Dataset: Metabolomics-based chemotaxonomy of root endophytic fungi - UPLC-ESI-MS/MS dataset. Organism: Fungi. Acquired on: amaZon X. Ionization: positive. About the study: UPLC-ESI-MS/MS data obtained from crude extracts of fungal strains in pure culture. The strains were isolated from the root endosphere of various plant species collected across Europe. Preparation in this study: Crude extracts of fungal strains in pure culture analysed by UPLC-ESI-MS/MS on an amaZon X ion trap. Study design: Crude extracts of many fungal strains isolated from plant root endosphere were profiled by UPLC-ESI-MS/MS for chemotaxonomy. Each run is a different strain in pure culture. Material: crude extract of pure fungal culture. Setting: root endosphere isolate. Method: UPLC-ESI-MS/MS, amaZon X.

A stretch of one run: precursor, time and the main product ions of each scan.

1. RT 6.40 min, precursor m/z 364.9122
177.014 25
205.035 14
221.038 30
223.049 27
231.074 15
249.069 24
293.140 16
311.090 24
327.072 17
329.150 84
345.108 33
346.090 13
347.116 100
348.079 15

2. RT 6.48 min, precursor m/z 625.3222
200.932 5
325.062 4
338.061 5
364.006 4
460.129 7
461.134 5
462.118 11
463.127 7
488.076 100
489.099 29
490.103 6
607.136 5

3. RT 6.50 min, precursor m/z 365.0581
187.037 9
203.085 10
221.033 21
223.068 9
249.076 14
263.121 7
311.100 15
327.067 31
328.124 7
329.170 55
345.110 94
346.189 19
347.127 100
348.037 11

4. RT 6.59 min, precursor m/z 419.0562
258.019 3
263.112 6
306.973 5
324.030 6
325.014 3
362.066 24
363.029 100
364.030 24
373.087 4
374.111 3
399.083 4
400.082 7
401.106 11
402.156 4

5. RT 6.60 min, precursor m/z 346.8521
147.033 11
187.132 18
201.088 12
221.039 16
249.072 11
251.102 10
287.079 10
293.111 12
309.135 15
311.113 21
327.149 42
328.062 16
329.128 100
330.137 10

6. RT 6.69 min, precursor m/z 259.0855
127.053 34
143.022 32
145.053 34
172.961 32
185.117 81
187.026 94
189.147 30
190.947 34
204.959 68
213.084 28
213.996 44
215.959 47
239.021 45
240.988 100

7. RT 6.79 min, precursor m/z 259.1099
145.053 39
151.084 43
160.053 39
180.991 41
211.116 50
219.927 44
221.960 40
230.098 44
230.865 51
231.244 42
239.069 100
240.255 49
240.954 75
241.189 49

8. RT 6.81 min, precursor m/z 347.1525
147.095 5
187.030 10
189.095 12
203.067 6
221.053 8
249.015 4
275.094 5
287.112 3
293.162 11
294.084 3
311.143 28
312.090 7
329.125 100
330.143 21

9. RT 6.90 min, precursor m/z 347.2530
187.077 3
189.089 6
221.056 8
293.175 6
311.105 14
329.132 100
330.119 16

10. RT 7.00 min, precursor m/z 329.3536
141.022 12
147.059 14
187.136 17
189.124 24
221.027 17
237.063 12
247.051 18
255.077 19
269.053 12
273.064 30
293.122 46
294.111 15
311.110 100
312.121 21

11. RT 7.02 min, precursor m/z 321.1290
161.049 14
179.011 19
238.960 17
242.037 13
249.078 20
255.097 31
264.964 15
267.051 42
283.077 24
285.038 45
301.011 100
302.112 20
303.008 85
304.040 22

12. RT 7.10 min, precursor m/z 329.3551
145.036 10
147.026 10
187.061 10
189.079 13
201.076 10
233.087 7
247.035 14
251.098 11
255.016 9
269.033 10
273.071 20
293.115 48
311.112 100
312.124 24

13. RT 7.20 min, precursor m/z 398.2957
126.122 17
142.091 17
157.025 15
168.997 15
245.066 60
253.138 33
327.262 52
361.055 27
378.061 21
379.163 100
380.194 63
382.205 35
383.198 20
396.251 18

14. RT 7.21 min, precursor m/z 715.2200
229.081 8
353.177 12
369.101 100
370.135 23
385.054 6
416.007 6
534.615 5
574.235 5
669.097 5
677.156 5
695.234 6
695.967 6
696.171 6
698.208 4

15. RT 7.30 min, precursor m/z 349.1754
123.029 7
185.024 14
203.018 31
209.135 15
213.088 8
221.051 100
222.078 10
233.070 14
251.088 40
295.108 13
313.112 33
314.102 7
329.133 10
331.155 44

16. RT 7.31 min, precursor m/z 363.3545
201.044 12
221.050 17
223.081 12
235.098 10
269.142 7
281.035 8
287.062 10
309.122 32
317.127 12
327.131 65
328.142 19
344.150 9
345.107 100
346.124 22

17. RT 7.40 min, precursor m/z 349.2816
185.045 15
203.052 21
215.161 9
221.062 65
222.076 10
233.098 9
251.111 24
295.109 16
311.116 10
313.154 21
316.991 19
329.141 100
330.171 21
331.165 28

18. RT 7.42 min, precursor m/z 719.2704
368.206 9
369.109 85
370.128 21
371.138 100
372.115 14
387.109 13
521.060 5
685.162 9
686.215 12
687.256 13
688.200 21
700.126 8
701.248 6
702.164 8

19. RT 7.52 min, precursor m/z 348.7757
185.076 8
189.113 8
203.054 9
221.063 39
249.081 5
251.057 9
289.116 14
295.117 5
311.127 16
313.150 17
317.054 11
329.120 100
330.125 17
331.155 57

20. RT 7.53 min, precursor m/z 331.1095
173.080 30
187.112 15
189.114 21
191.099 18
221.035 28
237.050 14
255.054 20
273.091 37
277.128 23
293.118 24
295.111 50
311.100 63
313.121 100
314.123 17

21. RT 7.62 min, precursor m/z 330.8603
119.074 9
145.020 7
187.121 14
189.068 25
221.040 11
269.141 7
273.122 12
275.124 8
293.129 32
295.101 12
302.973 9
311.104 100
312.155 22
313.076 18

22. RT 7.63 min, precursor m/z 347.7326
187.004 5
189.120 6
203.096 7
219.067 6
221.051 31
251.069 8
289.049 15
293.050 9
294.087 5
311.138 26
312.152 5
329.128 100
330.114 19
331.207 8

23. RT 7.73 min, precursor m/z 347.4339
177.102 16
187.089 6
189.108 6
201.096 10
219.065 6
221.057 26
251.073 5
273.042 5
293.129 13
311.094 28
312.088 5
317.147 12
329.137 100
330.116 21

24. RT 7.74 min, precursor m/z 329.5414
145.058 10
187.088 21
189.130 13
201.102 8
221.072 11
251.064 12
255.134 9
273.077 31
275.101 9
283.109 9
293.110 43
310.023 16
311.103 100
312.078 14

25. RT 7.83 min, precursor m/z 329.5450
119.089 11
147.070 17
187.107 17
189.113 13
199.067 9
221.037 10
247.000 12
251.051 9
265.059 11
273.073 14
275.179 9
293.086 48
311.133 100
312.150 19

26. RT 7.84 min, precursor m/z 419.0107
306.981 4
323.958 3
359.123 6
362.049 21
363.024 100
364.062 18
373.150 4
385.087 9
387.146 4
399.111 4
400.096 4
401.097 15
402.117 6

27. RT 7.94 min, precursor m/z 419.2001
324.034 7
325.038 4
362.031 23
363.048 100
364.060 19
385.043 3
401.131 6
402.024 3

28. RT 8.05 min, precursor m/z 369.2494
162.984 17
229.080 100
230.084 11
307.073 4
349.127 19
350.122 4
351.101 15

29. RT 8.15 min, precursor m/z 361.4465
203.078 3
297.067 5
325.097 15
343.086 100
344.098 22
345.196 3

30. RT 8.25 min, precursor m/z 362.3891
201.065 13
203.099 7
221.089 10
223.088 19
235.071 11
281.121 7
291.115 9
309.144 26
310.110 7
317.123 8
327.114 41
343.107 12
345.111 100
346.103 17

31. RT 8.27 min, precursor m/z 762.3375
371.097 11
398.078 26
417.048 47
418.074 11
540.064 11
554.075 11
556.018 62
557.023 13
622.252 10
726.174 51
727.182 19
742.151 9
744.176 100
745.183 43

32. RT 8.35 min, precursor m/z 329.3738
133.060 7
145.083 12
147.083 10
187.096 32
189.138 17
203.049 8
251.145 13
255.060 9
269.110 8
273.082 17
293.104 45
294.108 11
311.121 100
312.181 18

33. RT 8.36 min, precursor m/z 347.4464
176.983 8
187.118 15
189.099 13
205.000 7
211.015 8
221.067 13
223.025 24
265.132 8
275.080 9
293.046 11
301.149 7
311.157 23
329.108 100
330.164 23

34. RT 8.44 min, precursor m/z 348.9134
185.069 20
203.000 29
205.072 9
209.112 9
213.026 9
215.064 11
221.032 100
222.089 16
233.099 12
251.079 37
295.154 13
313.123 34
331.117 37
332.137 12

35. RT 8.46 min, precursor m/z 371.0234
162.989 38
229.088 12
231.085 100
232.098 15

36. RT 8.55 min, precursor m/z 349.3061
185.061 25
189.133 13
203.052 28
221.048 100
222.067 14
223.008 25
251.088 36
265.065 12
295.091 23
311.154 24
313.127 43
329.107 65
330.174 19
331.163 46

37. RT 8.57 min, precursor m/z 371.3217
162.966 26
164.008 4
229.053 22
230.125 7
231.094 100
232.092 11
310.688 3
353.066 4

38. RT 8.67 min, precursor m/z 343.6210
187.082 21
189.103 18
209.050 16
235.008 34
261.088 28
265.050 18
269.105 26
275.075 19
283.082 21
287.097 38
293.095 82
294.090 24
311.106 100
325.120 71

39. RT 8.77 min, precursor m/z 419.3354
324.040 5
362.056 20
363.040 100
364.015 16

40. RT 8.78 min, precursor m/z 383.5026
176.980 53
229.098 100
230.078 15
231.098 4

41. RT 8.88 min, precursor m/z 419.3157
307.008 3
323.998 4
325.012 4
362.054 21
363.059 100
364.045 21
364.941 3
401.058 7

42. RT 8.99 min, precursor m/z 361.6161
189.121 14
191.100 15
251.061 18
265.132 13
283.131 35
293.110 42
301.136 15
311.116 100
312.114 23
325.135 74
326.159 20
329.115 29
343.134 48
344.176 12

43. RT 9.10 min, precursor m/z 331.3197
109.102 6
189.127 14
191.167 15
221.069 11
223.081 8
239.057 5
253.080 5
267.159 6
275.124 6
277.109 9
295.141 46
296.128 12
313.137 100
314.143 21

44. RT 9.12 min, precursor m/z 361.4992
235.101 14
265.127 13
283.129 34
293.138 30
294.126 12
297.163 12
311.145 100
312.171 22
325.121 63
326.111 18
329.159 49
330.073 21
343.153 82
344.149 15

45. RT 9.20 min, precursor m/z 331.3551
109.100 5
187.112 7
189.130 15
191.073 14
201.033 5
221.067 10
223.060 9
253.116 5
267.132 5
277.155 10
295.116 46
296.142 10
313.129 100
314.115 20

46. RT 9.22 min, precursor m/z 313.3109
187.095 10
189.027 9
239.071 10
252.049 10
253.085 25
255.055 9
257.038 10
267.119 43
268.259 17
270.100 15
271.056 10
293.113 11
295.107 100
296.323 9

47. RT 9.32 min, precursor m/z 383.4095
192.945 100
193.971 9
227.168 14
244.110 4
284.213 25

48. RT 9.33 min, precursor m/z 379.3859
189.096 36
203.109 33
215.060 40
216.975 38
235.014 38
251.105 57
265.013 36
293.153 75
301.006 35
311.188 35
343.238 62
360.133 54
361.153 100
362.229 74

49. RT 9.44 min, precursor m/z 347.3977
123.080 41
145.052 51
168.996 68
170.968 56
177.095 100
187.059 76
203.043 44
211.046 49
221.058 53
222.997 73
293.143 43
311.106 90
329.120 93
330.116 48

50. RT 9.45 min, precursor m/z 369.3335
147.022 20
162.962 19
179.004 10
180.988 7
201.928 9
229.045 100
231.058 18
250.803 7
295.335 5
321.982 5
330.146 8
348.022 8
351.147 5
351.805 7

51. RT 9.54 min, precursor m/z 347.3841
109.092 13
147.112 12
149.098 16
171.044 17
177.078 29
187.086 23
189.133 14
203.076 12
221.051 25
223.023 31
293.136 33
311.143 50
329.120 100
330.117 13

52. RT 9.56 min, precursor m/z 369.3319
162.934 7
180.913 4
229.065 100
230.058 10
231.101 4
258.904 4
335.100 9
336.106 6
337.147 4
339.065 5
349.260 10
350.082 6
351.113 9
352.121 7

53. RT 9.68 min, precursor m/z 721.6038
251.140 28
360.194 71
361.183 42
395.214 38
401.207 26
417.176 32
662.224 27
676.003 30
701.378 93
702.176 74
703.268 100
704.001 29
704.327 77
705.244 25

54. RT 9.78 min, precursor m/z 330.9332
147.087 7
187.071 7
189.105 13
191.104 15
203.058 7
253.066 5
273.092 5
277.104 10
293.094 8
295.115 42
296.206 6
311.121 27
313.125 100
314.142 14

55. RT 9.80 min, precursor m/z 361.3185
189.037 11
203.003 10
233.042 11
265.184 12
283.164 16
293.096 42
297.185 11
301.147 9
311.122 62
324.241 9
325.132 66
329.085 38
342.254 24
343.149 100

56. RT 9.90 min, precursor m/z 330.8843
187.114 9
189.105 11
191.097 15
221.052 12
253.072 10
267.143 7
273.074 7
275.149 7
277.072 10
294.132 6
295.150 59
311.151 27
313.150 100
314.153 15

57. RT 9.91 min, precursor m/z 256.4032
145.022 18
156.803 14
157.072 25
158.053 17
160.897 30
176.803 13
186.959 12
210.990 20
219.158 45
233.837 31
237.042 100
238.052 13
247.991 19
251.866 15

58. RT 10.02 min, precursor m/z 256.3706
109.020 37
124.959 31
144.991 22
185.117 48
187.116 25
198.011 24
209.178 21
213.113 22
219.238 31
227.019 32
233.751 47
237.090 100
238.991 34

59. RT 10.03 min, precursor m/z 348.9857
123.044 10
185.014 19
203.083 23
211.043 10
221.038 100
223.017 17
233.039 9
251.087 37
295.139 21
311.172 19
313.091 28
329.133 87
330.133 16
331.142 45

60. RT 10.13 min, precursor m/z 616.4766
337.036 14
419.061 45
459.160 20
511.162 16
529.066 15
554.108 12
597.330 30
597.851 13
598.100 15
598.503 16
599.260 100
600.234 32
601.228 20
608.081 12

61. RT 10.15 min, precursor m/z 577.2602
253.135 32
269.096 31
297.013 36
298.047 26
343.179 39
380.245 35
439.257 25
471.116 29
541.086 27
554.852 28
557.477 29
558.220 100
559.160 63
560.155 34

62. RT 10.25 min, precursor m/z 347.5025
171.025 23
177.056 26
187.089 22
189.080 15
211.064 17
221.012 23
223.025 35
265.132 17
293.126 27
311.121 40
313.130 19
329.145 100
330.170 19
331.103 24

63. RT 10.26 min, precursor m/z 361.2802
187.080 8
189.133 8
191.084 11
251.051 7
265.177 11
283.131 22
293.120 24
297.193 11
301.135 9
311.128 100
325.121 77
326.099 11
329.118 31
343.136 94

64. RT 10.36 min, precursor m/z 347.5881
109.095 5
149.077 4
177.011 8
199.082 5
211.074 5
219.066 4
221.034 9
223.023 7
310.218 7
311.134 10
328.277 16
329.129 100
330.152 21
331.039 4

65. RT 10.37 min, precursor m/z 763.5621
423.166 11
441.142 15
465.132 12
491.083 18
519.200 9
545.158 14
563.113 7
617.147 10
665.225 12
691.176 44
692.165 10
719.249 100
720.276 42
721.267 8

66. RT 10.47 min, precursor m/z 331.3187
109.113 6
189.071 12
191.055 8
203.231 8
221.021 12
223.045 8
235.110 6
249.132 5
253.115 10
257.098 6
295.140 55
296.144 11
313.125 100
314.130 23

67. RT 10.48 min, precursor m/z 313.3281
156.958 7
170.897 7
189.056 19
225.084 14
235.079 7
241.176 7
253.159 17
254.209 8
267.114 26
270.059 12
271.044 10
277.177 24
295.113 100
296.092 8

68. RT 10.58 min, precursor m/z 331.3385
187.085 7
189.130 13
191.127 10
221.047 8
223.042 10
253.109 6
275.082 7
277.151 7
295.159 43
296.184 9
311.116 10
312.179 12
313.168 100
314.141 26

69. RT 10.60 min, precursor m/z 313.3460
161.110 14
176.963 14
187.075 23
197.112 21
225.032 16
255.050 17
257.254 18
267.124 77
267.941 14
269.131 16
277.085 23
294.180 24
295.143 100
296.229 27

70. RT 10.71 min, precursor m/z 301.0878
194.022 31
226.047 100
243.985 53
245.124 34
269.239 23
271.098 27
272.184 43
273.817 30
280.884 34
281.102 70
282.080 24
282.270 25
283.277 42
299.289 36

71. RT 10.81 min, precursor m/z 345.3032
189.093 19
191.128 38
203.105 11
235.063 21
237.110 21
253.060 14
267.110 14
277.105 20
295.114 97
296.082 15
313.108 54
314.086 10
327.156 100
328.173 24

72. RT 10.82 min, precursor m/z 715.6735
213.934 12
242.954 32
243.945 20
247.000 47
365.021 14
366.022 18
369.044 14
383.065 13
384.073 58
385.060 51
387.045 46
506.955 16
524.049 100
525.024 31

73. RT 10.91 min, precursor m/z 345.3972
189.146 16
191.142 26
201.084 9
235.072 16
237.110 19
253.092 9
267.152 12
277.138 14
285.171 8
295.135 89
296.143 17
313.168 40
327.132 100
328.154 22

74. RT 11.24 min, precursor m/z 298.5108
125.022 18
135.116 18
157.022 32
180.012 78
185.146 20
185.834 19
217.084 35
254.959 13
263.115 41
268.296 79
278.995 22
279.286 56
280.043 100
280.971 19

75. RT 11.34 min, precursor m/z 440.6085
283.240 29
284.187 4
300.237 8
340.268 100
341.265 26

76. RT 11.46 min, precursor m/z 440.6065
283.239 27
284.241 5
300.241 8
301.257 4
340.306 100
341.245 25
423.287 10

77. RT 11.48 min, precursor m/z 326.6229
186.180 100
187.185 12
239.140 5
249.125 3
266.306 3
285.105 4
295.107 7
308.163 4

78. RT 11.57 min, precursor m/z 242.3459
102.046 100
111.076 14
116.119 49
121.067 16
125.058 14
130.010 19
144.084 18
148.991 12
158.107 11
185.044 25
186.072 18
200.066 19
201.889 17
223.037 23

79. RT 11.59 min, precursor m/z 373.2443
120.050 38
163.012 41
180.934 40
191.023 34
194.920 42
209.037 38
231.034 93
283.290 43
285.196 45
295.070 51
328.337 55
353.166 100
354.188 72
355.223 66

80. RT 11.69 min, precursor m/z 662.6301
218.072 11
236.033 3
336.096 88
337.126 17
354.118 9
449.168 31
450.178 10
549.218 100
550.236 20
551.137 4

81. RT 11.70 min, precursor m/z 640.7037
186.071 6
196.071 100
197.078 8
214.074 46
215.035 6
314.133 5
427.202 28
428.164 8
444.777 4
445.068 4
459.113 3
527.190 35
528.183 11
612.170 9

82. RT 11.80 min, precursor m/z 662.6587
218.035 14
336.087 83
337.096 18
354.103 7
449.166 32
450.138 8
521.227 4
535.219 4
549.224 100
550.211 16
551.200 15
607.260 14
643.190 4
645.286 4

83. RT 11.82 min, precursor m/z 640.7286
196.054 100
197.082 18
214.076 49
427.231 33
445.092 11
527.231 58
611.239 10
612.177 28
612.440 13
621.222 11
622.274 16
622.489 20
622.685 13
623.468 29

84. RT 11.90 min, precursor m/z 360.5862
268.257 100
269.279 19
341.201 18
341.380 4
342.250 5
343.163 3

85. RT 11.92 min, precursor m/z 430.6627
311.235 100
312.250 26
313.302 4
317.046 3
332.044 5
384.075 3
385.069 4
393.200 6
395.320 11
411.237 22
412.297 12
413.101 4

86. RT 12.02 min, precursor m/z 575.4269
263.180 26
313.237 100
319.181 58
331.998 20
393.190 35
405.204 35
435.377 28
455.343 21
476.149 22
476.940 25
477.146 49
556.491 26
557.322 26
558.359 24

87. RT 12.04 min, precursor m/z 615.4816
333.212 7
352.065 8
369.087 7
371.187 9
372.101 8
415.167 23
416.161 8
427.218 8
554.188 7
596.936 9
597.293 100
598.237 19
598.420 13
599.000 7

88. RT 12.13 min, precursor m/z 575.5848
175.089 17
245.176 14
301.244 14
313.196 100
319.239 36
345.120 22
383.194 14
493.237 17
525.150 17
539.207 25
555.460 15
556.234 44
558.236 29
558.887 21

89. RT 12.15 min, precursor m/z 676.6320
218.053 11
232.067 9
336.125 93
337.146 18
350.157 57
351.149 11
354.163 10
368.173 6
449.215 19
463.217 29
549.225 48
550.231 14
563.218 100
564.217 27

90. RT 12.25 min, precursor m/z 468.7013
311.251 28
312.255 4
328.270 9
368.309 100
369.304 26
370.318 5

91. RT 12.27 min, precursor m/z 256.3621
102.091 100
105.022 25
128.053 23
130.105 99
131.146 12
144.054 25
158.192 13
163.147 9
177.053 25
186.223 15
214.021 10
219.276 15
238.178 16
241.899 13
